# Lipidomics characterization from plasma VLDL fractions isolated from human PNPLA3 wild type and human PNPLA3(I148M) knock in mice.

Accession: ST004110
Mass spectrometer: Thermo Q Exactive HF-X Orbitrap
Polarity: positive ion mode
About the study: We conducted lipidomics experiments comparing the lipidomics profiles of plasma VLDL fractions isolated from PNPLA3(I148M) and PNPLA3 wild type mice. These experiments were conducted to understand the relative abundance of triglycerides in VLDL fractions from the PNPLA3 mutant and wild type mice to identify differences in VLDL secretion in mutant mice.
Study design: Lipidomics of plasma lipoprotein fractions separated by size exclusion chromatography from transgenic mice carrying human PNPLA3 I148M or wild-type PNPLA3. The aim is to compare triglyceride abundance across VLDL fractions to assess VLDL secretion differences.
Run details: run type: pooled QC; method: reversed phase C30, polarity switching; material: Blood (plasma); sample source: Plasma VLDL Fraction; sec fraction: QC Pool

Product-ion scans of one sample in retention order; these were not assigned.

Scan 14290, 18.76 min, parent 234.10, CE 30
65.41,14.7;
65.53,15.6;
74.12,16.2;
74.12,16.1;
77.50,13.1;
82.17,14.9;
143.28,13.9;
189.27,13.3;
219.14,15.1;
220.89,100.0

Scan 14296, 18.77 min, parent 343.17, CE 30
58.13,79.5;
68.04,100.0;
70.88,73.7;
70.90,79.6;
73.94,86.2;
110.83,74.8;
162.11,83.2;
176.29,73.2;
208.35,77.6;
214.83,77.1

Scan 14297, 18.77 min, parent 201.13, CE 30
54.72,94.5;
57.09,95.3;
63.41,100.0;
65.95,94.8;
68.04,88.9;
101.78,86.7;
102.10,93.4;
119.41,86.5;
128.50,93.3;
160.34,92.2

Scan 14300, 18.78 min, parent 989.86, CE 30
70.96,52.4;
73.76,51.3;
133.82,47.7;
301.50,100.0;
387.71,47.5;
388.81,48.1;
419.32,47.4;
753.73,50.9;
755.48,48.1;
783.10,46.7

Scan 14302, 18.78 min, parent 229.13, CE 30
59.11,33.0;
63.95,33.4;
68.10,36.0;
70.95,33.6;
88.28,39.1;
100.48,34.2;
102.09,36.5;
119.14,34.3;
187.84,37.6;
222.53,100.0

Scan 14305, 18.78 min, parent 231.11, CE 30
62.19,20.9;
62.90,22.6;
92.41,23.6;
97.45,24.3;
100.35,25.1;
115.22,23.7;
150.34,23.1;
188.72,21.2;
222.59,100.0;
230.79,23.7

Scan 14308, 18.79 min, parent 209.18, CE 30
62.74,76.7;
62.87,77.1;
65.36,100.0;
65.39,80.0;
65.98,75.7;
66.71,77.5;
67.61,78.4;
77.19,77.3;
100.42,88.6;
174.32,77.0

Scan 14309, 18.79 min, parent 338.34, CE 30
51.15,34.4;
63.40,39.6;
65.94,39.2;
71.66,35.7;
97.90,33.8;
108.70,35.4;
184.15,34.9;
222.73,43.4;
222.74,100.0;
301.49,42.6

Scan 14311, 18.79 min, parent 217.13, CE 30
62.92,85.4;
63.06,93.8;
65.51,94.3;
65.56,92.5;
68.16,82.0;
68.21,96.3;
68.21,97.4;
79.69,100.0;
88.86,92.2;
104.45,88.7

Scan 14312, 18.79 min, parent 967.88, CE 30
68.16,18.9;
68.26,22.2;
74.22,18.7;
77.34,20.0;
221.09,100.0;
224.87,17.8;
239.45,18.4;
301.49,35.7;
429.55,19.3;
527.15,22.4

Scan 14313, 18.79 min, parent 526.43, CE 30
61.75,15.2;
63.00,17.0;
68.15,15.1;
68.25,15.1;
185.67,14.0;
188.40,14.2;
220.92,100.0;
301.48,28.2;
408.98,14.1;
478.95,14.5

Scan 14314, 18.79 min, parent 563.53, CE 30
63.00,19.7;
68.15,19.3;
68.22,17.7;
71.04,19.4;
71.16,21.4;
141.77,18.0;
220.71,37.1;
220.73,100.0;
301.49,39.8;
302.46,17.1

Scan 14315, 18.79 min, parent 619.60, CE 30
66.13,22.5;
68.81,26.6;
69.37,26.0;
86.44,22.4;
102.10,23.4;
132.76,22.6;
220.70,100.0;
220.72,74.1;
301.49,56.4;
572.77,23.6

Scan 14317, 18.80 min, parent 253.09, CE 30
54.32,89.7;
54.80,92.6;
62.72,100.0;
62.98,94.2;
70.98,86.3;
88.43,94.3;
90.73,88.2;
94.84,90.5;
107.29,90.8;
249.01,97.2

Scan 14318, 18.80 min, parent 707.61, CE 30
62.83,50.0;
65.38,57.0;
68.13,47.1;
68.16,47.1;
68.17,55.4;
84.54,53.4;
168.41,62.1;
224.93,100.0;
224.94,54.2;
446.54,47.7

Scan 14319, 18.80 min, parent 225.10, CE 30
55.66,89.9;
61.66,93.6;
73.99,100.0;
77.28,96.3;
82.26,90.6;
91.69,93.0;
99.18,86.5;
101.40,84.9;
147.43,85.7;
176.58,84.9

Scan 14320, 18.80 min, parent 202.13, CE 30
54.45,83.6;
60.44,88.5;
65.33,76.2;
68.03,99.5;
73.89,82.2;
73.90,76.1;
73.94,100.0;
77.24,80.1;
100.64,76.6;
124.30,79.0

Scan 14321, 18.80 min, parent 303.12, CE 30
63.51,38.2;
63.74,34.8;
66.00,27.6;
68.15,35.8;
80.68,28.8;
108.46,27.6;
130.74,27.6;
204.16,28.0;
209.41,30.6;
223.26,100.0

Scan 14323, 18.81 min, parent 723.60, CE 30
65.51,30.8;
65.51,33.9;
68.22,31.0;
68.23,27.6;
71.09,31.6;
74.14,33.9;
78.45,28.8;
221.45,29.0;
222.89,53.4;
222.90,100.0

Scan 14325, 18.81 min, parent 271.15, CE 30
65.49,27.3;
65.51,27.6;
71.06,33.6;
77.38,30.2;
80.66,28.0;
87.77,27.9;
154.25,31.1;
157.19,28.5;
221.94,62.2;
221.95,100.0

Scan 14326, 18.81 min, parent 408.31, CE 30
57.11,29.5;
59.25,28.0;
92.42,26.6;
97.10,27.0;
179.84,28.3;
184.74,27.6;
224.06,100.0;
256.01,33.1;
287.11,26.8;
301.48,28.1

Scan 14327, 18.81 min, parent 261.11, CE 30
63.41,47.0;
68.70,46.8;
113.85,45.0;
114.29,53.6;
134.86,51.0;
141.65,47.6;
195.82,50.3;
224.04,45.3;
224.05,100.0;
258.17,46.6

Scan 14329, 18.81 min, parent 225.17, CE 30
60.59,93.0;
63.03,90.0;
68.19,100.0;
69.60,88.8;
71.12,97.2;
71.13,85.5;
71.16,90.6;
74.08,97.4;
77.40,85.1;
137.62,85.9

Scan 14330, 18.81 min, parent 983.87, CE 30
68.20,24.8;
68.31,26.9;
122.62,29.3;
137.84,24.8;
192.20,24.5;
192.68,26.3;
223.14,100.0;
226.49,25.9;
683.70,29.1;
723.05,25.1

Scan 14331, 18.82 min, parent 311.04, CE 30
53.15,57.6;
62.93,43.5;
65.36,45.6;
74.03,62.5;
121.68,60.2;
148.44,50.2;
153.47,48.0;
224.87,99.3;
224.88,100.0;
301.49,55.0

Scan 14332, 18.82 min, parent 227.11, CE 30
65.41,44.9;
68.13,62.7;
71.00,48.0;
74.06,47.4;
77.35,44.5;
166.72,48.2;
203.31,46.7;
208.68,48.2;
221.81,100.0;
221.82,88.8

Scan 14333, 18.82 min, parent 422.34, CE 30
51.85,22.2;
59.24,25.0;
63.54,21.3;
71.65,21.0;
81.41,20.5;
155.19,21.2;
176.32,20.8;
221.81,100.0;
254.10,20.6;
301.48,37.2

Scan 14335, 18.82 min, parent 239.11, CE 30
62.80,23.2;
62.96,25.4;
65.44,20.0;
68.08,19.9;
72.88,19.1;
97.42,21.0;
118.26,19.1;
128.65,20.6;
151.98,22.4;
222.39,100.0

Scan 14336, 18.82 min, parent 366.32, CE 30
63.26,20.7;
65.43,24.8;
70.98,22.3;
70.98,26.8;
71.02,20.0;
71.04,22.4;
119.32,23.8;
181.91,20.8;
214.56,20.3;
222.60,100.0

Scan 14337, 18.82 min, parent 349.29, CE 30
65.31,62.2;
65.39,75.0;
68.11,61.7;
73.98,63.7;
102.21,72.0;
104.29,64.2;
118.41,63.5;
185.37,63.9;
225.16,100.0;
262.09,81.9

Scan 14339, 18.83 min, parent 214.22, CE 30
51.89,85.5;
56.54,71.3;
59.09,70.8;
63.45,96.2;
65.95,73.6;
68.59,74.0;
68.73,97.5;
71.47,77.8;
84.40,100.0;
160.86,72.6

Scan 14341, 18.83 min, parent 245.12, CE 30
60.30,62.5;
62.89,54.2;
63.06,56.1;
65.56,49.0;
68.13,91.0;
81.50,59.7;
98.60,55.0;
174.59,52.8;
204.56,56.0;
225.33,100.0

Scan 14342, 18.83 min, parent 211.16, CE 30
61.97,78.8;
62.80,81.5;
68.16,82.8;
68.17,91.7;
69.50,87.7;
73.33,89.7;
74.06,100.0;
80.81,94.7;
149.55,82.2;
160.49,84.1

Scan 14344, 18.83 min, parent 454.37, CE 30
54.56,36.4;
58.30,30.4;
65.33,42.1;
68.07,31.3;
74.68,30.5;
77.14,32.1;
102.09,37.6;
118.62,30.6;
224.28,100.0;
226.14,32.2

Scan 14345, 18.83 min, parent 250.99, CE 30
56.09,44.6;
57.21,43.6;
58.69,49.8;
58.70,43.7;
60.91,45.4;
65.95,44.1;
129.90,48.3;
220.09,53.0;
224.26,88.7;
224.27,100.0

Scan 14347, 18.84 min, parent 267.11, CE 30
54.82,18.0;
65.45,19.7;
68.19,18.9;
68.62,18.2;
74.07,18.2;
77.31,18.8;
89.66,18.7;
102.10,23.8;
181.08,19.2;
221.93,100.0

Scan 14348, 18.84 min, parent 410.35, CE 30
68.17,29.4;
68.19,29.1;
80.98,26.1;
109.64,26.4;
117.40,27.7;
200.39,27.2;
223.23,100.0;
234.73,26.5;
301.49,31.9;
360.70,28.8

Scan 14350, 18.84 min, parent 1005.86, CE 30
71.02,39.6;
77.35,35.4;
221.79,99.1;
221.81,100.0;
256.55,35.9;
301.49,46.3;
523.91,34.8;
624.03,37.2;
897.97,38.7;
901.36,37.0

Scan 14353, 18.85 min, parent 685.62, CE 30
70.66,14.9;
84.20,14.2;
220.81,100.0;
224.66,13.9;
231.18,14.3;
301.48,21.0;
301.50,23.5;
310.34,14.9;
599.65,14.3;
635.50,13.8

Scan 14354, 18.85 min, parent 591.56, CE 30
67.61,66.3;
73.41,68.6;
87.79,74.8;
96.56,76.4;
111.92,66.5;
152.97,66.7;
170.31,62.5;
224.56,100.0;
224.57,99.4;
289.77,65.3

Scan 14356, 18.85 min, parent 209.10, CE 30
55.60,83.5;
62.51,83.0;
64.98,97.0;
67.68,85.7;
70.56,85.2;
76.80,100.0;
91.94,75.4;
100.65,78.6;
102.09,77.3;
119.16,74.5

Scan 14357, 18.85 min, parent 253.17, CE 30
60.70,36.5;
63.10,37.3;
63.10,43.2;
63.19,50.2;
65.65,37.7;
106.07,39.5;
153.26,45.6;
223.37,42.9;
224.21,100.0;
224.23,53.5

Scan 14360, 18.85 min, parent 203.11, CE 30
50.64,100.0;
56.87,95.9;
63.32,84.6;
65.50,83.1;
80.74,90.9;
93.39,84.4;
125.95,83.4;
128.24,82.2;
129.55,93.4;
131.79,85.0

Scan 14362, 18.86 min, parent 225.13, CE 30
51.54,64.4;
68.14,63.8;
73.92,78.0;
75.73,70.3;
77.20,100.0;
91.50,64.4;
97.16,66.0;
136.44,65.0;
157.29,68.9;
193.49,70.9

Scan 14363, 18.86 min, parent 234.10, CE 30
63.35,39.6;
63.42,49.4;
63.45,43.7;
101.21,42.7;
103.10,37.3;
114.12,40.4;
155.97,40.9;
156.50,37.3;
224.68,100.0;
225.23,49.5

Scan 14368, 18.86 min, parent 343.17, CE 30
67.97,70.3;
77.20,63.8;
132.28,59.9;
138.06,57.2;
149.64,62.5;
190.51,63.3;
206.37,62.5;
225.66,100.0;
304.57,60.3;
340.99,63.2

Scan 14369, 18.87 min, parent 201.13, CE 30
59.73,87.3;
60.93,100.0;
62.96,86.4;
66.04,91.9;
71.67,83.8;
75.24,88.8;
84.90,97.3;
101.26,85.1;
120.05,89.3;
179.08,86.1

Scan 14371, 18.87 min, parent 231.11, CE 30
54.15,67.5;
62.99,94.4;
65.55,71.7;
68.28,100.0;
68.29,71.2;
92.84,70.4;
110.72,74.0;
119.59,79.2;
125.55,72.2;
158.69,77.3

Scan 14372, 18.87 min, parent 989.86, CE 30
82.32,64.9;
203.92,71.7;
301.48,100.0;
301.50,70.7;
337.67,62.5;
414.90,59.6;
431.83,76.5;
648.13,66.7;
763.56,81.5;
801.90,72.9

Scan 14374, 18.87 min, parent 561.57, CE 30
70.86,60.9;
84.29,61.9;
102.10,67.0;
158.11,58.2;
172.87,60.9;
223.59,100.0;
301.22,74.3;
301.49,92.4;
334.48,62.3;
443.42,75.8

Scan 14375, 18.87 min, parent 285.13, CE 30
55.65,60.2;
63.46,67.5;
68.81,59.4;
68.85,60.3;
114.66,58.9;
132.73,58.2;
134.87,71.1;
163.21,68.0;
223.57,100.0;
223.58,92.3

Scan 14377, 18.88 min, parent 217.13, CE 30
62.89,90.7;
62.96,100.0;
68.17,86.7;
68.21,97.2;
68.25,84.0;
88.57,79.5;
91.66,88.1;
94.04,83.6;
119.60,79.8;
139.02,91.0

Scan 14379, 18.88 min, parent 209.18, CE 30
61.27,78.3;
62.96,78.8;
65.43,83.6;
80.73,86.2;
92.88,73.4;
102.31,84.9;
130.71,76.9;
141.44,79.3;
160.10,79.3;
179.92,100.0

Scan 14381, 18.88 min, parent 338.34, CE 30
50.93,45.2;
65.89,43.8;
68.71,53.4;
71.50,49.5;
141.13,45.5;
192.44,42.4;
207.62,49.5;
222.73,100.0;
222.74,93.2;
313.03,42.9

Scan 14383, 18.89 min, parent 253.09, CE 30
58.34,64.9;
65.52,100.0;
71.12,66.4;
86.05,63.2;
88.46,77.0;
100.85,71.6;
120.48,69.3;
131.98,65.7;
157.27,65.1;
218.98,67.1

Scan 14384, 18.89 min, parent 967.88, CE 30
102.10,47.0;
109.58,43.6;
224.55,100.0;
248.56,51.1;
302.80,43.1;
316.89,50.7;
417.92,46.9;
466.42,47.8;
694.85,47.1;
956.79,43.1

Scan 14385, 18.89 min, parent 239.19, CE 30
57.92,12.8;
58.20,12.6;
68.02,15.1;
71.21,14.0;
93.52,13.4;
94.11,13.3;
115.26,12.2;
161.25,16.6;
219.49,12.8;
220.92,100.0

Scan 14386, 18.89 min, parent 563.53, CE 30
56.09,47.5;
62.80,54.7;
115.26,48.9;
133.26,49.3;
176.70,48.0;
203.58,52.5;
225.53,100.0;
301.49,46.7;
323.54,53.2;
378.07,47.5

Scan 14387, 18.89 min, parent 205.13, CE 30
60.97,92.4;
63.33,100.0;
63.40,79.4;
67.86,91.9;
77.41,80.5;
77.90,96.0;
89.26,80.5;
146.23,78.9;
171.61,79.9;
174.95,78.2

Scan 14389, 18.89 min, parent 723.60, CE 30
58.15,46.2;
68.14,47.6;
107.41,45.5;
216.17,48.9;
220.04,52.7;
243.71,47.9;
251.78,52.6;
279.70,59.1;
301.50,100.0;
374.29,51.9
